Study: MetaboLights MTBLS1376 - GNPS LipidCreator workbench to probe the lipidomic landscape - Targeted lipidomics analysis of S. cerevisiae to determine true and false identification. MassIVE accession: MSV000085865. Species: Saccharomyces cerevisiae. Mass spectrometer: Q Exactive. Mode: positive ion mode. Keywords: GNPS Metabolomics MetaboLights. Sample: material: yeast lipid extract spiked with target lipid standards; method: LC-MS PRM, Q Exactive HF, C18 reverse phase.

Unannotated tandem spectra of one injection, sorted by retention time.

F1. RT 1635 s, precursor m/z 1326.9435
158.9524, 58 / 305.1175, 49 / 434.0234, 53 / 523.4721, 972 / 535.4721, 999 / 711.7485, 101 / 738.6418, 54 / 870.7184, 53 / 881.9885, 53 / 1216.5680, 54

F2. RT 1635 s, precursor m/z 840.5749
528.7781, 215 / 546.7883, 999 / 608.7426, 39 / 626.7526, 117 / 644.7656, 336 / 711.6431, 77

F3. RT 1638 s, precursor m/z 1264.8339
120.9663, 77 / 211.8844, 42 / 211.9095, 260 / 211.9308, 429 / 211.9427, 599 / 218.9436, 37 / 382.8665, 155 / 480.8423, 999 / 578.8200, 412 / 854.6929, 39

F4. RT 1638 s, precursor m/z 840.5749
528.7787, 206 / 546.7883, 999 / 608.7427, 37 / 626.7537, 106 / 644.7667, 257 / 711.5319, 68

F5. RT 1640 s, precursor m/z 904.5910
113.0645, 52 / 211.8813, 63 / 211.9084, 256 / 211.9348, 999 / 211.9471, 616 / 419.7157, 55 / 501.4205, 56 / 533.3216, 61 / 600.5657, 53 / 837.2111, 59

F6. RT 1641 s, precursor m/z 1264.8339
120.9663, 231 / 218.9433, 91 / 382.8668, 98 / 480.8428, 999 / 578.8192, 496 / 717.0836, 37 / 717.1608, 71 / 840.7178, 59 / 938.6953, 90 / 1036.6694, 69

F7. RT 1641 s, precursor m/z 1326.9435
211.8995, 40 / 211.9132, 59 / 211.9382, 999 / 211.9497, 144 / 218.9431, 47 / 523.4728, 219 / 535.4710, 207 / 593.3793, 40 / 1025.6661, 43 / 1165.1012, 41

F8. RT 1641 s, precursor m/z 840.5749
74.1073, 62 / 74.9453, 65 / 114.9356, 61 / 528.7802, 238 / 546.7878, 999 / 644.7640, 129 / 712.6228, 316 / 760.8327, 77 / 786.3946, 64 / 801.3669, 69

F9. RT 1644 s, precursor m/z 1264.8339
120.9665, 169 / 218.9432, 117 / 382.8653, 150 / 480.8421, 999 / 578.8191, 490 / 717.0978, 39 / 717.1705, 58 / 840.7158, 38 / 938.6932, 98

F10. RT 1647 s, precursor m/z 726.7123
70.9386, 56 / 71.0976, 53 / 211.9321, 480 / 211.9451, 999 / 343.7924, 68 / 350.1241, 52 / 384.9589, 51 / 619.7444, 121 / 677.7409, 72 / 714.7374, 67

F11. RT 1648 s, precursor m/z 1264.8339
120.9662, 186 / 218.9430, 106 / 382.8662, 125 / 480.8424, 999 / 578.8188, 511 / 676.7953, 84 / 717.0937, 53 / 717.1688, 76 / 840.7137, 32 / 938.6943, 72

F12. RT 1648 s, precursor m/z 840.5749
70.9939, 54 / 173.9830, 60 / 211.9343, 999 / 211.9471, 273 / 255.9215, 53 / 528.7758, 59 / 535.0504, 51 / 546.7878, 398 / 664.1022, 51 / 831.3206, 54

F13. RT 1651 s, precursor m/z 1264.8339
120.9662, 136 / 218.9435, 107 / 382.8670, 159 / 480.8423, 999 / 578.8198, 538 / 717.1601, 113 / 938.6902, 39 / 1100.3378, 34

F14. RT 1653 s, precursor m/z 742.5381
133.1299, 35 / 204.1016, 38 / 211.9381, 999 / 238.9862, 35 / 415.7329, 35 / 510.6547, 37 / 528.7769, 213 / 543.5858, 42 / 546.7893, 264 / 546.8302, 43

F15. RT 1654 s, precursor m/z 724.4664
58.9202, 50 / 138.8691, 53 / 211.9339, 999 / 211.9468, 468 / 245.7248, 56 / 356.8164, 55 / 711.0637, 56

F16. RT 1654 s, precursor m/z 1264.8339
120.9661, 161 / 218.9432, 84 / 382.8665, 141 / 480.8423, 999 / 578.8193, 470 / 676.7981, 44 / 717.1129, 108 / 938.6907, 40 / 1248.5138, 32

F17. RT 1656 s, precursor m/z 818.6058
180.9639, 32 / 301.0626, 34 / 330.7364, 35 / 433.0706, 32 / 506.7957, 143 / 524.8066, 999 / 622.7844, 44 / 627.2848, 32 / 642.2490, 33 / 712.8518, 115

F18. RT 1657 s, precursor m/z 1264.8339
120.9662, 150 / 218.9432, 44 / 382.8657, 164 / 480.8422, 999 / 578.8197, 425 / 717.0872, 43 / 717.1649, 114 / 840.7156, 46 / 938.6976, 46

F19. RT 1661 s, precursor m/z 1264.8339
120.9661, 143 / 218.9428, 113 / 382.8654, 95 / 480.8424, 999 / 578.8197, 557 / 716.4371, 155 / 716.5035, 47 / 938.7006, 36 / 1089.8008, 31

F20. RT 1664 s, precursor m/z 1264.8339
120.9664, 167 / 211.9342, 515 / 211.9471, 159 / 218.9430, 94 / 382.8665, 116 / 480.8423, 999 / 578.8201, 415 / 676.7957, 35 / 840.7183, 88 / 938.6909, 50

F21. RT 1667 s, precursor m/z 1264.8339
105.0313, 32 / 120.9663, 160 / 218.9429, 57 / 382.8668, 166 / 480.8423, 999 / 578.8189, 518 / 717.1656, 162 / 840.7191, 38 / 938.6972, 52 / 1089.8081, 35

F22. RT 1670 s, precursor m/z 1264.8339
120.9663, 61 / 218.9436, 48 / 382.8657, 134 / 416.7587, 36 / 480.8423, 999 / 578.8190, 540 / 717.1653, 205 / 901.4172, 36 / 938.6920, 36 / 962.7808, 32

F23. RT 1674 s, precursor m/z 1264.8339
120.9662, 68 / 218.9429, 69 / 227.0487, 32 / 382.8665, 54 / 393.4530, 31 / 480.8425, 999 / 578.8193, 494 / 717.1664, 205 / 822.3773, 30 / 868.8089, 36

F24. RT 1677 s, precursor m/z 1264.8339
120.9665, 135 / 218.9436, 107 / 382.8648, 188 / 480.8424, 999 / 578.8188, 386 / 717.1213, 126 / 717.1975, 63 / 840.7128, 47 / 938.6906, 31 / 989.7672, 33

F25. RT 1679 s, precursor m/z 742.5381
108.1423, 50 / 173.9045, 49 / 211.9324, 433 / 211.9452, 999 / 222.2086, 52 / 410.8705, 50 / 413.9139, 56 / 494.1723, 53 / 546.7874, 251 / 601.2240, 51

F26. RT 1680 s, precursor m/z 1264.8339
96.0407, 32 / 116.0112, 37 / 120.9662, 124 / 174.9349, 32 / 218.9431, 47 / 233.1000, 33 / 382.8656, 132 / 480.8422, 999 / 578.8172, 426 / 717.1749, 195

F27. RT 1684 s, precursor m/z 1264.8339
120.9661, 119 / 218.9425, 42 / 382.8664, 194 / 480.8423, 999 / 578.8187, 559 / 653.7620, 39 / 717.1392, 156 / 717.2037, 77 / 783.3227, 40 / 938.6898, 49

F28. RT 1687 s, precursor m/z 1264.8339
120.9662, 135 / 218.9435, 44 / 271.2650, 42 / 382.8667, 68 / 480.8428, 999 / 578.8196, 546 / 676.7964, 47 / 716.5320, 152 / 716.6053, 85 / 938.6911, 58

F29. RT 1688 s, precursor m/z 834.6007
125.8297, 49 / 143.1321, 60 / 211.9333, 543 / 211.9462, 999 / 464.0896, 65 / 540.7734, 78

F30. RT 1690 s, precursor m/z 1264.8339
120.9663, 75 / 133.8306, 38 / 197.9462, 31 / 211.9403, 999 / 218.9440, 43 / 292.0187, 34 / 382.8657, 79 / 414.8945, 45 / 480.8426, 924 / 578.8199, 398

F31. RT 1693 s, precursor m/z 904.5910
211.9377, 999 / 211.9501, 158 / 218.9431, 269 / 239.7691, 45 / 262.8425, 46 / 316.9206, 47 / 416.7279, 47 / 512.7792, 97 / 533.1256, 46 / 883.7232, 50

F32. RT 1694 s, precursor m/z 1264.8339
103.9084, 44 / 112.0575, 44 / 120.9662, 56 / 231.1555, 44 / 382.8651, 74 / 470.8636, 50 / 480.8421, 999 / 578.8193, 537 / 717.1071, 262 / 1072.0068, 53

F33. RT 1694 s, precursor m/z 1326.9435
211.9356, 999 / 211.9480, 245 / 218.0663, 46 / 218.9426, 68 / 281.3089, 46 / 659.0269, 47 / 670.8546, 45 / 802.2580, 52 / 948.4797, 43 / 1008.6953, 54

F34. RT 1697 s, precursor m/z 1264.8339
116.0109, 51 / 120.9663, 70 / 280.1314, 44 / 382.8665, 204 / 480.8427, 999 / 578.8170, 440 / 676.7957, 51 / 717.1091, 204 / 717.1844, 78 / 838.4041, 48

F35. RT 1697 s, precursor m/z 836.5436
62.8879, 50 / 178.8289, 51 / 211.9329, 302 / 211.9454, 999 / 234.8920, 49 / 280.2662, 42 / 280.8462, 43 / 553.5396, 42 / 664.2057, 46 / 707.1887, 44

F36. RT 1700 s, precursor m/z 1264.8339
120.9662, 56 / 153.0847, 52 / 218.9435, 57 / 362.4183, 54 / 382.8659, 123 / 480.8426, 999 / 578.8198, 740 / 717.1377, 378 / 774.6749, 53 / 846.3138, 59

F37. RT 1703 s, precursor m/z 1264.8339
120.9666, 75 / 218.9427, 71 / 382.8677, 88 / 464.7001, 47 / 480.8426, 999 / 578.8176, 508 / 717.1306, 319 / 749.0026, 55 / 840.7184, 50 / 946.1930, 45

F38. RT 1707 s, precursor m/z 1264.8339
120.9664, 77 / 369.3152, 52 / 382.8658, 83 / 396.4862, 47 / 480.8427, 999 / 510.2312, 47 / 578.8193, 451 / 717.1343, 279 / 787.1477, 46 / 1245.0779, 49

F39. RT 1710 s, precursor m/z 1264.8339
120.9662, 61 / 224.0003, 51 / 382.8650, 77 / 466.3305, 58 / 480.8421, 999 / 578.8181, 545 / 717.1177, 294 / 759.0228, 53 / 848.8611, 54 / 1089.1127, 53

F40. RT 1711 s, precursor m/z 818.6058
65.9124, 54 / 220.0428, 53 / 426.8304, 73 / 506.7946, 119 / 524.8068, 999 / 598.9152, 72 / 712.5172, 218 / 735.1455, 73 / 743.0402, 67 / 787.6146, 72

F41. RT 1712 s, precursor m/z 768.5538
71.0513, 35 / 71.0691, 37 / 132.9475, 37 / 211.9398, 999 / 241.8596, 36 / 248.3060, 34 / 376.8489, 280 / 394.8585, 42 / 474.8247, 216 / 605.8808, 35

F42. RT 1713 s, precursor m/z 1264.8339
120.9662, 93 / 374.9016, 46 / 380.0522, 50 / 382.8660, 109 / 480.8421, 999 / 578.8176, 510 / 716.1264, 266 / 1151.3057, 62

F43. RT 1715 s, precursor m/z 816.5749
211.9352, 999 / 211.9481, 541 / 218.7943, 62 / 229.9602, 52 / 505.7766, 62

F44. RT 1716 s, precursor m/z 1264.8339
194.1416, 46 / 211.9330, 728 / 211.9460, 543 / 397.4774, 45 / 465.1028, 47 / 475.7647, 54 / 480.8430, 999 / 514.3305, 44 / 578.0862, 52 / 578.8155, 556

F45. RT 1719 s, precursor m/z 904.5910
141.1442, 40 / 147.1882, 45 / 211.9311, 307 / 211.9437, 999 / 213.7769, 44 / 218.9429, 250 / 348.2418, 60 / 414.8021, 85 / 512.7790, 375 / 790.5527, 47

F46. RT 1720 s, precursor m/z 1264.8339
120.9663, 83 / 176.7825, 55 / 372.8347, 66 / 382.8654, 118 / 477.5626, 63 / 480.8423, 999 / 543.0693, 56 / 578.8184, 623 / 676.7022, 61 / 717.1533, 385

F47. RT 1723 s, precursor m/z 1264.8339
129.0557, 37 / 332.9469, 38 / 382.8655, 58 / 480.8427, 999 / 577.3271, 40 / 578.8180, 454 / 608.8522, 38 / 717.1190, 60 / 717.1974, 189 / 778.2498, 41

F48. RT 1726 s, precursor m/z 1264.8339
120.9661, 104 / 382.8649, 103 / 480.8430, 999 / 497.8109, 65 / 503.3417, 66 / 549.7889, 71 / 578.8185, 698 / 676.7029, 68 / 717.1407, 322 / 936.9073, 65

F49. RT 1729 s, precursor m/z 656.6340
68.9622, 45 / 71.0018, 42 / 76.0465, 41 / 162.1292, 40 / 211.9317, 175 / 211.9441, 999 / 217.0756, 38 / 360.8841, 63 / 362.3833, 47 / 651.8560, 41

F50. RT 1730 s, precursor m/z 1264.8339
120.9662, 62 / 382.8660, 189 / 421.2105, 55 / 480.8425, 999 / 578.8174, 486 / 717.1351, 137 / 717.2073, 99 / 788.4289, 59 / 832.3242, 56 / 1172.8779, 58

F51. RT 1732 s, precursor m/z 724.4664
195.9241, 63 / 196.8739, 67 / 211.9332, 999 / 211.9462, 795 / 244.8698, 72 / 306.1441, 58 / 390.1823, 66 / 451.1460, 74 / 563.6053, 72 / 588.1649, 74

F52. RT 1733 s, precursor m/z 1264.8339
120.9663, 83 / 130.9517, 64 / 155.9994, 62 / 320.7085, 62 / 480.8427, 999 / 578.8163, 631 / 682.6877, 58 / 717.1538, 363 / 887.8791, 58 / 907.1188, 60

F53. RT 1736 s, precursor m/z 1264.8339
120.9663, 77 / 199.9422, 57 / 218.9049, 54 / 382.8661, 109 / 480.8422, 999 / 512.8702, 54 / 578.8172, 617 / 717.1270, 165 / 717.1988, 109 / 894.3137, 53

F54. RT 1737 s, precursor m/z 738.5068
81.0853, 78 / 89.0264, 63 / 95.9085, 63 / 118.0165, 69 / 211.9339, 999 / 211.9469, 737 / 348.1155, 68 / 458.9505, 65 / 470.9273, 62 / 547.6652, 76

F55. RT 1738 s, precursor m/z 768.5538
105.9791, 52 / 179.1678, 56 / 211.9374, 999 / 211.9502, 313 / 295.3416, 48 / 359.4081, 54 / 376.8485, 437 / 394.8596, 83 / 474.8254, 333 / 490.3404, 57

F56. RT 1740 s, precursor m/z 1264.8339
251.1254, 53 / 480.8430, 999 / 578.8174, 587 / 676.7041, 85 / 676.7893, 54 / 678.7210, 55 / 716.5294, 163 / 716.6022, 161 / 820.7559, 66 / 975.8120, 55

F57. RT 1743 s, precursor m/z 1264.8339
120.9663, 49 / 211.9409, 999 / 382.8664, 49 / 391.6677, 37 / 421.8910, 38 / 480.8422, 695 / 578.8171, 357 / 749.3698, 39 / 762.1364, 41 / 806.1055, 44

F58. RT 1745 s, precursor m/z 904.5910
147.9923, 34 / 178.1307, 46 / 211.9418, 999 / 218.9434, 188 / 326.9062, 32 / 414.8031, 199 / 414.8971, 35 / 512.7806, 424 / 556.9966, 33 / 631.8873, 44

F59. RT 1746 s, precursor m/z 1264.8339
88.0061, 51 / 120.9662, 67 / 382.8658, 184 / 389.8215, 59 / 480.8417, 999 / 504.9461, 52 / 578.8177, 501 / 676.7011, 84 / 717.1393, 333 / 911.9351, 51

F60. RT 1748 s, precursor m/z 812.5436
82.9432, 62 / 203.9693, 61 / 211.9333, 643 / 211.9463, 999 / 220.9923, 62 / 310.7156, 56 / 437.3960, 58 / 518.7899, 104 / 723.7178, 56 / 785.7542, 62
